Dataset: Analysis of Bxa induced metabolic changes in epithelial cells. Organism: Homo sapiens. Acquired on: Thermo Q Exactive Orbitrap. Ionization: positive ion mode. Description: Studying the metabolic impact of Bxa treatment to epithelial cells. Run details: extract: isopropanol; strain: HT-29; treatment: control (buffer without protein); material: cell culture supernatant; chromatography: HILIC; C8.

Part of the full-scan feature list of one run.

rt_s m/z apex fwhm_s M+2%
104 538.520 7.9e4 3 -
104 267.123 6.8e4 2 -
104 340.197 5.4e4 3 -
104 345.264 4.2e4 5 -
104 331.175 3.3e4 4 -
104 420.223 3.0e4 7 -
104 277.101 2.8e4 3 -
104 309.204 2.8e4 3 -
104 520.509 2.7e4 2 -
104 364.197 2.7e4 11 -
104 355.225 2.6e4 3 -
104 281.175 2.2e4 8 -
104 153.091 2.2e4 17 -
104 315.134 2.2e4 5 -
104 127.075 2.2e4 7 -
104 394.244 2.1e4 8 -
104 394.208 2.0e4 5 -
104 341.196 5.3e4 5 -
104 299.162 3.6e4 3 -
104 171.102 2.8e4 10 -
104 316.176 2.7e4 9 -
104 299.149 2.4e4 5 -
104 244.154 2.2e4 4 -
104 444.309 9.8e4 2 -
104 359.207 7.7e4 6 -
104 352.197 6.1e4 4 -
104 137.096 2.9e4 16 -
104 522.292 2.8e4 8 -
104 267.159 2.6e4 11 -
104 181.122 2.4e4 17 -
104 396.237 2.1e4 4 -
105 421.233 1.2e5 3 -
105 274.165 1.1e5 3 -
105 366.373 4.7e4 2 -
105 345.152 4.2e4 4 -
105 283.191 3.6e4 7 -
105 357.153 3.3e4 3 -
105 272.222 3.2e4 4 -
105 375.202 7.1e4 4 -
105 254.212 6.4e4 4 -
105 464.250 5.9e4 5 -
105 293.096 5.7e4 3 -
105 340.358 3.9e4 2 -
105 272.149 3.8e4 4 -
105 256.227 3.7e4 4 -
105 381.189 3.4e4 4 -
105 381.218 1.3e5 4 -
105 364.233 4.5e4 5 -
105 397.184 2.4e4 5 -
105 239.128 2.2e4 15 -
105 477.231 2.2e4 4 -
105 339.142 1.9e4 5 -
106 675.677 1.2e5 2 11
106 218.118 8.9e4 5 -
106 395.233 6.7e4 4 -
106 367.202 4.5e4 3 -
106 250.178 3.9e4 3 -
106 415.212 2.9e4 3 -
106 266.173 2.0e4 2 -
106 321.315 1.9e4 1 -
106 431.385 1.5e5 3 -
106 392.228 1.5e5 7 -
106 163.148 8.2e4 3 -
106 211.169 7.0e4 3 -
106 232.133 6.2e4 4 -
106 209.177 5.8e4 3 -
106 193.159 5.4e4 3 -
106 376.233 5.2e4 9 -
106 181.159 4.9e4 3 -
106 227.164 4.4e4 3 -
106 723.661 4.1e4 2 -
106 95.085 4.0e4 4 -
106 175.148 3.8e4 3 -
106 368.316 3.8e4 3 -
106 192.151 3.4e4 2 -
106 237.185 3.1e4 5 -
106 275.258 2.7e4 3 -
106 242.175 2.7e4 3 -
106 109.101 2.6e4 11 -
106 170.154 2.5e4 2 -
106 245.175 2.4e4 2 -
106 420.405 2.3e4 2 -
106 107.085 2.2e4 3 -
106 383.095 2.0e4 1 -
106 455.226 1.9e4 6 -
106 628.184 1.9e4 2 -
106 450.270 1.2e5 3 -
106 409.176 9.8e4 2 -
106 771.646 8.2e4 2 -
106 320.207 5.7e4 5 -
106 508.312 4.7e4 3 -
106 260.150 4.4e4 5 -
106 419.228 3.9e4 3 -
106 403.194 3.8e4 4 -
106 167.107 2.4e4 15 -
106 415.194 2.3e4 3 -
106 149.132 2.1e4 3 -
106 450.234 2.0e4 3 -
106 224.165 2.0e4 3 -
106 772.513 2.0e4 2 -
106 147.117 1.9e4 3 -
107 404.220 1.1e5 2 -
107 432.251 6.6e4 3 -
107 278.160 6.3e4 3 -
107 337.155 3.0e4 3 -
107 121.101 2.3e4 16 -
107 443.277 2.2e4 3 -
107 339.105 2.0e4 2 -
107 310.311 5.3e4 3 -
107 356.280 2.8e4 2 -
107 433.243 2.2e4 4 -
107 295.116 2.0e4 3 -
107 387.181 1.7e5 3 -
107 404.207 1.5e5 2 -
107 295.111 6.7e4 3 -
107 650.323 5.1e4 5 -
107 214.180 4.5e4 4 -
107 398.239 4.1e4 3 -
107 432.239 3.8e4 4 -
107 392.314 2.6e4 3 -
107 125.060 2.1e4 15 -
108 290.160 1.9e5 3 -
108 329.158 3.5e4 3 -
108 242.212 3.0e4 4 -
108 200.164 2.3e4 6 -
108 264.974 2.2e4 2 -
108 282.279 2.2e4 3 -
108 378.358 3.1e4 3 -
108 561.312 2.5e4 6 -
109 283.118 3.4e4 8 -
109 410.239 2.8e4 5 -
109 324.202 8.0e4 3 -
109 304.015 2.9e4 5 -
109 354.337 7.4e4 3 -
109 364.343 6.5e4 3 -
109 460.963 2.0e4 3 -
110 283.051 2.0e5 3 -
110 352.322 1.5e5 3 -
110 487.974 1.3e5 3 -
110 286.986 1.3e5 6 -
110 281.035 1.1e5 4 -
110 308.046 1.0e5 4 -
110 256.003 8.8e4 4 -
110 529.000 5.9e4 3 -
110 409.180 5.3e4 4 -
110 280.999 3.4e4 4 -
110 265.267 2.8e4 4 -
110 347.316 2.7e4 3 -
110 263.667 2.7e4 3 -
110 393.203 2.7e4 5 -
110 296.046 2.7e4 3 -
110 266.349 2.7e4 3 -
110 584.243 2.2e4 3 -
110 524.254 2.0e4 3 -
110 264.738 1.9e4 5 -
110 338.093 6.0e4 5 -
110 350.327 5.8e4 3 -
110 367.133 4.0e4 5 -
110 292.176 3.3e4 6 -
110 454.989 3.1e4 4 -
110 74.096 2.9e4 5 -
110 333.300 2.8e4 3 -
110 264.741 2.5e4 4 -
110 228.232 2.1e4 3 -
110 266.001 1.6e5 3 -
110 366.213 2.1e4 8 -
111 436.255 1.6e5 5 -
111 422.151 2.2e4 2 -
111 333.145 1.8e5 3 -
111 158.154 1.8e5 2 -
111 249.206 1.8e5 2 -
111 336.202 1.3e5 4 -
111 336.311 1.1e5 2 -
111 319.285 8.7e4 2 -
111 256.087 3.3e4 2 -
111 331.175 2.4e4 5 -
111 225.112 2.4e4 9 -
111 359.218 1.4e5 2 -
111 295.014 9.7e4 3 -
111 230.154 9.0e4 2 -
111 348.202 7.1e4 3 -
111 495.992 7.0e4 6 -
111 643.226 5.4e4 3 -
111 448.234 2.8e4 4 -
111 335.106 2.4e4 3 -
111 464.431 2.1e4 2 -
112 228.123 3.9e4 4 -
112 381.200 2.3e4 3 -
112 88.765 2.2e4 4 -
112 414.322 2.1e4 2 -
112 255.123 3.5e4 4 -
112 433.041 2.3e4 4 -
112 317.196 2.2e4 3 -
112 336.326 1.5e5 2 -
112 400.306 5.9e4 2 -
112 291.253 2.8e4 2 -
112 308.280 2.8e4 2 -
112 338.218 2.0e4 3 -
112 254.248 1.9e4 2 -
113 304.176 8.0e4 3 -
